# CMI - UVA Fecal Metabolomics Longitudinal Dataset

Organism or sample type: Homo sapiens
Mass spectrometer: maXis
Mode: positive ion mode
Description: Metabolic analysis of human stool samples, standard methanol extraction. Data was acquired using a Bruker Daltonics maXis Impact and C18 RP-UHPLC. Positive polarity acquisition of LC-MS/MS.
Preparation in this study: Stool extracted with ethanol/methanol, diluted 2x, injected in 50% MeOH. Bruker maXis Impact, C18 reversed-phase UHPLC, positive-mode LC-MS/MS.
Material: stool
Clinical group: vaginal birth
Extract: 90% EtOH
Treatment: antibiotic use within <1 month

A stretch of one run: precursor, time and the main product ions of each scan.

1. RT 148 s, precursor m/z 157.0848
mass/charge: 77.0373, 86.0213, 93.0222, 98.9540, 108.9967, 113.9659, 125.0323, 128.0269, 133.0279, 134.0413, 135.9447, 140.9509, 148.0184, 157.0863
Int.: 5, 5, 6, 5, 6, 9, 5, 6, 5, 8, 7, 6, 5, 100

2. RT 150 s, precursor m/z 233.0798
mass/charge: 77.0362, 79.0591, 84.9593, 87.1003, 105.0339, 132.9928, 143.9950, 151.0830, 175.0449, 187.1402, 208.9811, 223.0602, 224.0241, 233.0791
Int.: 8, 8, 10, 9, 9, 8, 9, 7, 8, 7, 8, 8, 8, 100

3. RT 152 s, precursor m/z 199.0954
mass/charge: 83.0858, 95.0474, 97.9653, 111.1206, 125.0518, 137.0649, 141.9494, 146.9624, 153.0984, 165.0105, 180.1033, 191.0638, 196.1224, 199.0960
Int.: 10, 10, 14, 14, 11, 10, 11, 14, 12, 10, 10, 12, 11, 100

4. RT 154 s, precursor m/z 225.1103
mass/charge: 83.0858, 100.0349, 101.0586, 105.0336, 113.9646, 149.0568, 154.0244, 156.1064, 164.1035, 165.0948, 178.0859, 179.1060, 182.0482, 225.1120
Int.: 12, 18, 15, 20, 22, 12, 16, 12, 13, 12, 18, 15, 13, 100

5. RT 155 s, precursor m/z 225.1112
mass/charge: 77.0384, 84.0797, 84.9590, 113.9622, 121.0299, 136.0824, 150.0448, 150.1010, 150.9924, 151.0372, 159.9738, 193.0922, 210.0901, 225.1124
Int.: 11, 9, 16, 9, 10, 10, 10, 10, 9, 10, 9, 10, 11, 100

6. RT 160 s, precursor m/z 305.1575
mass/charge: 102.0555, 123.0455, 127.0366, 132.0663, 137.0587, 139.0396, 142.1217, 151.0382, 159.0827, 193.0479, 205.0897, 227.1143, 288.1868, 305.1580
Int.: 11, 7, 6, 9, 15, 14, 6, 12, 6, 7, 6, 6, 7, 100

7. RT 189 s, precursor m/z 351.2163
mass/charge: 112.9938, 133.1006, 149.0580, 161.1000, 167.1027, 180.1416, 229.0708, 233.1152, 237.0941, 291.1171, 333.1733, 349.1644, 349.2015, 351.2150
Int.: 4, 3, 3, 4, 3, 3, 3, 3, 3, 3, 3, 18, 32, 100

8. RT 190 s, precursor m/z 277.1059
mass/charge: 97.0664, 105.0332, 107.0857, 113.0597, 119.0843, 139.1145, 157.0527, 182.9999, 194.9821, 207.0953, 215.0571, 215.1244, 241.1224, 277.1042
Int.: 11, 17, 12, 8, 13, 8, 8, 8, 10, 10, 11, 8, 14, 100

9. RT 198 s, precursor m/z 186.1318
mass/charge: 84.9591, 107.0870, 113.0611, 117.9789, 118.0261, 128.0998, 130.0601, 152.0017, 152.0225, 152.0738, 163.1164, 164.1158, 174.0232, 181.1266
Int.: 30, 20, 14, 13, 13, 15, 15, 15, 17, 13, 100, 19, 15, 16

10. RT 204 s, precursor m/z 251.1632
mass/charge: 97.1044, 122.0717, 127.0782, 137.0565, 158.0592, 169.0596, 183.0166, 187.0764, 208.0602, 213.0442, 231.0527, 231.0791, 238.0990, 251.1629
Int.: 14, 11, 10, 14, 11, 10, 10, 10, 14, 10, 11, 11, 19, 100

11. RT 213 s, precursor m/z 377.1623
mass/charge: 105.0335, 117.0024, 160.9915, 179.0030, 197.0127, 197.0837, 206.0901, 209.0681, 215.0242, 258.1026, 259.1065, 277.0773, 295.0863, 313.0975
Int.: 5, 3, 14, 14, 12, 7, 6, 3, 10, 100, 6, 3, 6, 3

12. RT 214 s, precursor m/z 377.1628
mass/charge: 105.0329, 117.0018, 160.9919, 179.0024, 197.0132, 197.0841, 206.0906, 215.0238, 258.1028, 259.1060, 277.0760, 295.0872, 313.0952
Int.: 7, 3, 13, 17, 14, 10, 7, 8, 100, 4, 3, 6, 3

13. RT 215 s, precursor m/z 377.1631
mass/charge: 105.0338, 117.0021, 119.0864, 149.0629, 160.9924, 179.0053, 197.0155, 197.0875, 215.0254, 258.1023, 259.1071, 260.0984, 295.0854, 313.0994
Int.: 6, 4, 4, 10, 15, 9, 14, 9, 6, 100, 7, 6, 9, 5

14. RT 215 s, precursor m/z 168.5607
mass/charge: 77.0390, 93.0702, 99.0116, 99.0768, 100.9678, 104.9712, 105.0337, 106.9261, 110.0322, 110.9782, 112.9904, 132.0042, 149.0097, 165.0098
Int.: 19, 5, 8, 9, 9, 6, 100, 4, 4, 12, 45, 8, 9, 8

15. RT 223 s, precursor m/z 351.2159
mass/charge: 85.1028, 93.0720, 117.0592, 131.0767, 137.0542, 193.1173, 195.1050, 247.0960, 294.2176, 294.9737, 317.2166, 335.1853, 349.2000, 351.2159
Int.: 5, 7, 7, 6, 7, 6, 5, 8, 5, 6, 5, 5, 29, 100

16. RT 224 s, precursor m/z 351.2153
mass/charge: 115.0646, 139.1117, 147.1161, 149.0981, 151.0762, 197.0143, 207.1011, 235.1443, 251.1612, 252.1309, 295.2129, 333.2116, 349.1989, 351.2203
Int.: 4, 4, 7, 7, 7, 7, 7, 5, 4, 5, 4, 6, 30, 100

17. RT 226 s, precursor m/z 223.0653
mass/charge: 105.0361, 144.9849, 163.0270, 163.0974, 165.1321, 183.1455, 189.0242, 191.0003, 191.1127, 194.1105, 200.0921, 207.0278, 208.0415, 223.0643
Int.: 19, 14, 14, 12, 12, 15, 27, 34, 14, 16, 15, 13, 12, 100

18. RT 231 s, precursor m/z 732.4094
mass/charge: 112.0876, 136.0753, 138.0632, 146.0610, 162.0761, 214.1063, 228.1034, 245.0775, 259.1097, 399.2300, 421.1875, 438.2220, 730.3071, 732.4128
Int.: 6, 5, 6, 12, 5, 9, 6, 7, 6, 9, 6, 5, 8, 100

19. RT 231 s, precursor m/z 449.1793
mass/charge: 89.0584, 105.0331, 121.1028, 149.0237, 149.0610, 150.0649, 193.0869, 227.1275, 233.0817, 261.1144, 290.1678, 429.2555, 447.2806, 449.1815
Int.: 14, 18, 6, 46, 100, 11, 11, 10, 5, 6, 6, 11, 7, 86

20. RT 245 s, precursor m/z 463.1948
mass/charge: 101.0656, 123.0427, 125.0971, 127.0386, 134.1131, 159.0814, 173.1001, 199.0797, 202.1170, 228.1366, 242.9055, 461.2009, 461.2839, 463.1960
Int.: 2, 3, 3, 2, 3, 3, 3, 3, 2, 3, 2, 4, 5, 100

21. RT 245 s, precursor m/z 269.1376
mass/charge: 95.0861, 97.0661, 99.0816, 101.0611, 135.1210, 141.1323, 157.0527, 171.0368, 195.0961, 203.0581, 223.0635, 224.1225, 245.2184, 269.1391
Int.: 13, 11, 12, 13, 14, 11, 10, 15, 12, 10, 13, 10, 12, 100

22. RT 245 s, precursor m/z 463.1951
mass/charge: 109.1001, 149.0622, 213.0895, 223.0901, 245.8450, 288.1256, 305.1555, 315.1593, 347.1089, 429.2689, 443.2641, 461.2476, 461.2913, 463.1963
Int.: 5, 4, 3, 4, 3, 3, 4, 3, 5, 4, 4, 7, 5, 100

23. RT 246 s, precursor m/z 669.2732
mass/charge: 81.0693, 129.0688, 135.0800, 155.0966, 169.1007, 227.1451, 261.0466, 309.1541, 335.1918, 351.2592, 432.2669, 489.2026, 609.2499, 669.2756
Int.: 14, 19, 15, 11, 18, 21, 11, 20, 13, 11, 11, 13, 21, 100

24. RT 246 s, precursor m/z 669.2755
mass/charge: 81.0704, 119.0866, 149.0606, 169.1012, 209.1375, 227.1241, 227.1528, 335.1937, 455.2350, 489.2132, 609.2629, 666.4233, 667.3117, 669.2794
Int.: 10, 12, 14, 10, 18, 9, 14, 10, 11, 17, 13, 12, 9, 100

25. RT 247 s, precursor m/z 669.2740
mass/charge: 81.0696, 111.0730, 125.0977, 143.0908, 155.0856, 175.1151, 325.1338, 421.2484, 489.2171, 609.2498, 610.2603, 667.2678, 667.3337, 669.2778
Int.: 8, 8, 9, 9, 12, 9, 9, 8, 10, 19, 13, 8, 10, 100

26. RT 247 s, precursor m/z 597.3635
mass/charge: 93.0697, 181.0615, 227.1271, 235.0538, 245.1339, 269.0793, 285.1873, 312.1592, 349.1985, 351.2188, 389.1249, 594.3425, 595.3463, 597.3581
Int.: 7, 5, 10, 6, 7, 6, 6, 5, 6, 8, 6, 6, 12, 100

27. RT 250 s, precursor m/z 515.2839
mass/charge: 86.0970, 95.0868, 97.1024, 107.0860, 119.0832, 143.1103, 151.1116, 261.1123, 267.1601, 269.0811, 269.1373, 270.1436, 359.2467, 372.1839
Int.: 4, 4, 4, 7, 4, 5, 5, 4, 7, 5, 100, 19, 7, 5

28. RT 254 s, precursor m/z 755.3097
mass/charge: 116.0608, 167.0855, 195.1198, 253.1588, 313.1895, 395.1833, 409.1656, 455.1967, 515.2261, 516.2363, 695.2837, 696.2933, 753.3975, 755.3109
Int.: 9, 11, 8, 15, 10, 10, 17, 14, 11, 10, 7, 8, 7, 100

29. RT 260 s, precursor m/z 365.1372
mass/charge: 97.0637, 108.0927, 147.1248, 159.1187, 174.9736, 206.0486, 209.0602, 211.0945, 213.1739, 256.0584, 257.0063, 321.1620, 363.2113, 365.1422
Int.: 7, 9, 7, 12, 8, 7, 9, 9, 7, 7, 7, 7, 19, 100

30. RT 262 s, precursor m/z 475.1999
mass/charge: 89.0570, 105.0342, 147.0846, 149.0257, 149.0597, 161.0376, 163.0782, 193.0801, 223.0926, 229.1644, 285.0297, 387.6703, 415.1933, 473.2715
Int.: 20, 40, 11, 36, 100, 11, 32, 10, 11, 10, 10, 9, 9, 13

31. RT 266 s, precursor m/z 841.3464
mass/charge: 105.0671, 119.0820, 143.0851, 181.1021, 211.0757, 339.1926, 421.1900, 481.2176, 661.2866, 667.6924, 781.3257, 837.4573, 839.4899, 841.3460
Int.: 6, 12, 11, 6, 5, 8, 6, 9, 7, 5, 10, 5, 6, 100

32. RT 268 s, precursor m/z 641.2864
mass/charge: 125.0950, 153.0227, 171.0987, 189.1138, 209.0489, 227.0615, 227.1295, 245.0697, 263.0796, 264.0873, 301.0948, 453.1887, 454.1797, 641.2873
Int.: 8, 14, 6, 7, 19, 44, 43, 35, 30, 6, 12, 15, 6, 100

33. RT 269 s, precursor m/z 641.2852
mass/charge: 149.0660, 171.1024, 181.0536, 183.0318, 213.1126, 227.0605, 227.1297, 228.1317, 245.0700, 263.0830, 301.0927, 453.1819, 639.3923, 641.2856
Int.: 9, 10, 10, 7, 10, 32, 33, 8, 39, 38, 11, 24, 7, 100

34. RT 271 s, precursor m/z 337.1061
mass/charge: 165.0948, 335.2217, 337.1056
Int.: 2, 72, 100

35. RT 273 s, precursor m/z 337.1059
mass/charge: 95.0134, 109.0956, 113.1098, 119.0247, 121.1007, 123.0419, 132.0583, 148.8993, 153.0530, 205.0525, 245.1213, 280.1034, 335.2211, 337.1075
Int.: 2, 2, 2, 3, 3, 2, 2, 2, 3, 2, 2, 2, 48, 100

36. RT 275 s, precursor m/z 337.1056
mass/charge: 82.0656, 160.9992, 162.0869, 221.1221, 238.0459, 240.1562, 294.2480, 335.2206, 337.1054
Int.: 2, 3, 2, 2, 3, 2, 2, 98, 100

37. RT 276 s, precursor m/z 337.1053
mass/charge: 97.1010, 137.0581, 151.1153, 222.0780, 335.2207, 337.1065
Int.: 1, 1, 2, 1, 55, 100

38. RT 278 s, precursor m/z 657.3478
mass/charge: 125.0951, 171.1040, 189.1166, 221.1394, 227.1301, 333.1769, 335.1883, 397.2145, 398.2255, 415.2390, 416.2271, 469.2430, 565.3033, 639.3502
Int.: 19, 12, 14, 15, 100, 12, 12, 25, 15, 62, 13, 44, 12, 32

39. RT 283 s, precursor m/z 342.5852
mass/charge: 77.0382, 95.0486, 105.0339, 106.0352, 132.9739, 149.0606, 150.0635, 150.9854, 163.0779, 176.9979, 212.9863, 265.0171, 283.0270, 285.0273
Int.: 9, 4, 100, 6, 5, 64, 4, 5, 4, 4, 8, 7, 40, 4

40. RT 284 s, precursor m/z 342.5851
mass/charge: 77.0384, 81.0340, 105.0338, 106.0372, 149.0615, 150.0638, 150.9844, 163.0788, 239.0002, 265.0162, 267.0153, 283.0282, 284.0300, 285.0318
Int.: 5, 5, 100, 7, 61, 7, 4, 7, 6, 13, 5, 44, 4, 8

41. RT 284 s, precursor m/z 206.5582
mass/charge: 77.0399, 78.0414, 93.0712, 105.0337, 106.0378, 149.1196, 160.9931, 165.9842, 178.9802, 179.0027, 194.9734, 197.0143
Int.: 8, 3, 2, 100, 10, 2, 9, 2, 2, 9, 2, 11

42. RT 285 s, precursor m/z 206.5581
mass/charge: 105.0332, 117.0024, 132.9771, 148.0875, 160.9937, 162.0041, 164.9682, 175.1151, 179.0011, 181.9709, 195.0483, 197.0122, 198.0109, 204.0562
Int.: 100, 6, 5, 4, 9, 4, 4, 7, 18, 4, 4, 20, 8, 5

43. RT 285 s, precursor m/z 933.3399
mass/charge: 149.0593, 160.9917, 179.0027, 197.0116, 215.0236, 267.0575, 371.0784, 389.0928, 451.0368, 469.0488, 470.0495, 619.2259, 620.2299, 637.2341
Int.: 13, 23, 18, 14, 7, 9, 13, 6, 21, 36, 7, 100, 31, 12

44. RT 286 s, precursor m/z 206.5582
mass/charge: 77.0377, 85.0683, 89.0602, 105.0336, 106.0405, 116.9948, 151.9908, 160.9904, 179.0034, 180.0073, 195.0046, 195.0523, 196.1245, 197.0089
Int.: 8, 4, 4, 100, 12, 3, 5, 9, 9, 5, 4, 11, 5, 16

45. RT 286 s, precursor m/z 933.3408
mass/charge: 149.0602, 160.9914, 179.0023, 197.0115, 215.0213, 249.0459, 267.0534, 371.0826, 451.0425, 469.0485, 619.2238, 620.2264, 621.2211, 637.2377
Int.: 16, 18, 14, 15, 13, 12, 8, 9, 9, 33, 100, 31, 8, 13

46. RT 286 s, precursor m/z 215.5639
mass/charge: 74.9774, 81.0716, 83.0890, 105.0333, 123.0788, 149.9416, 155.0878, 155.1475, 160.9917, 173.1655, 179.0056, 184.0060, 195.0571, 197.0104
Int.: 12, 10, 13, 100, 13, 10, 23, 9, 56, 10, 24, 18, 17, 27

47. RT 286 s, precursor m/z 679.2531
mass/charge: 149.0581, 160.9928, 178.9998, 285.0683, 337.1070, 338.1104, 365.1379, 365.2293, 366.1411, 371.0798, 469.0509, 619.2258, 620.2340, 638.2315
Int.: 7, 6, 6, 10, 59, 7, 100, 6, 23, 9, 10, 22, 5, 4

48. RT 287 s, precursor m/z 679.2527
mass/charge: 149.0650, 197.0166, 215.0276, 337.1047, 338.1097, 363.2183, 365.1368, 365.2287, 366.1389, 371.0760, 469.0524, 619.2271, 620.2237, 635.1865
Int.: 4, 3, 3, 58, 14, 6, 100, 8, 18, 3, 5, 14, 4, 4

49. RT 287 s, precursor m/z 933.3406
mass/charge: 149.0623, 160.9931, 179.0029, 197.0123, 241.0374, 249.0385, 371.0853, 451.0415, 469.0511, 619.2270, 620.2257, 621.2293, 637.2433, 638.2383
Int.: 7, 15, 8, 19, 7, 7, 10, 13, 28, 100, 46, 9, 9, 8

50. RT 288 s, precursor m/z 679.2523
mass/charge: 105.0357, 118.0847, 180.0058, 197.0164, 337.1070, 338.1157, 339.1129, 365.1396, 365.2390, 365.2660, 366.1422, 389.0943, 619.2272, 677.3930
Int.: 5, 6, 5, 8, 69, 14, 5, 100, 5, 5, 29, 5, 14, 5

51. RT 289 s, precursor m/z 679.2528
mass/charge: 86.0972, 160.9921, 179.0039, 259.1256, 263.2368, 337.1074, 338.1093, 339.1105, 365.1385, 366.1415, 415.2367, 619.2184, 621.2277, 677.1841
Int.: 4, 6, 7, 5, 5, 59, 12, 6, 100, 20, 5, 13, 5, 5

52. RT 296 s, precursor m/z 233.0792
mass/charge: 105.0296, 107.0505, 111.0259, 131.0059, 163.0792, 167.9466, 192.9969, 200.0993, 204.1059, 214.0613, 215.0631, 217.1612, 224.1209, 233.0827
Int.: 12, 5, 5, 5, 6, 10, 8, 10, 6, 5, 6, 5, 7, 100

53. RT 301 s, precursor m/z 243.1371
mass/charge: 84.9596, 105.0343, 110.9741, 113.9645, 118.0744, 125.0950, 149.1004, 159.9735, 179.0025, 185.9867, 215.0310, 225.1923, 231.0570, 243.1389
Int.: 10, 22, 10, 8, 10, 10, 8, 10, 9, 10, 9, 13, 11, 100

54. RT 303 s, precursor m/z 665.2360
mass/charge: 89.0607, 133.0873, 144.0816, 146.0893, 149.0623, 177.1140, 221.1403, 337.1058, 338.1075, 351.1216, 352.1248, 353.1323, 661.8763, 663.3536
Int.: 11, 4, 3, 4, 3, 5, 3, 100, 17, 94, 17, 5, 3, 4

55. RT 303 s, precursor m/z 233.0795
mass/charge: 79.8913, 99.0826, 102.0509, 105.0428, 106.0409, 107.0415, 131.9273, 151.9414, 154.0947, 159.0864, 210.1253, 215.0188, 217.1949, 233.0811
Int.: 16, 14, 14, 15, 17, 14, 9, 22, 8, 8, 12, 12, 8, 100

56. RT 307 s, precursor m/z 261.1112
mass/charge: 109.0271, 122.0663, 144.9546, 145.0312, 147.1198, 148.0772, 163.0850, 165.0025, 168.1031, 182.0984, 213.0946, 225.1190, 240.1057, 261.1125
Int.: 5, 5, 4, 6, 4, 5, 5, 7, 7, 3, 8, 5, 2, 100

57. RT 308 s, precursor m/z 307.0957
mass/charge: 84.0796, 105.0340, 108.0875, 142.0259, 149.0986, 163.0736, 165.0903, 167.1057, 171.1043, 207.0358, 223.0928, 279.0943, 291.1918, 307.0927
Int.: 17, 100, 18, 16, 15, 48, 54, 16, 17, 16, 16, 14, 23, 68

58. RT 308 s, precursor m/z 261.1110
mass/charge: 83.0846, 93.0678, 109.1040, 112.9907, 169.0100, 172.0861, 191.1751, 205.0381, 213.0371, 215.1179, 219.0253, 231.0484, 236.8517, 261.1106
Int.: 11, 9, 10, 11, 8, 7, 6, 12, 10, 11, 10, 11, 8, 100

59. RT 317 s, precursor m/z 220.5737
mass/charge: 77.0372, 81.0315, 105.0344, 119.0489, 160.0599, 160.9919, 164.9797, 165.9950, 179.0011, 181.1646, 192.0041, 197.0177, 210.9950, 215.0249
Int.: 32, 7, 100, 6, 7, 20, 6, 7, 8, 8, 6, 5, 5, 25

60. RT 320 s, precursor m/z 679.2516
mass/charge: 133.0876, 149.0566, 244.0332, 331.6749, 335.1903, 336.2007, 337.1075, 338.1064, 365.1388, 366.1326, 676.4022, 676.4487, 676.9075, 677.4129
Int.: 8, 3, 3, 3, 5, 3, 100, 9, 77, 12, 12, 3, 6, 5
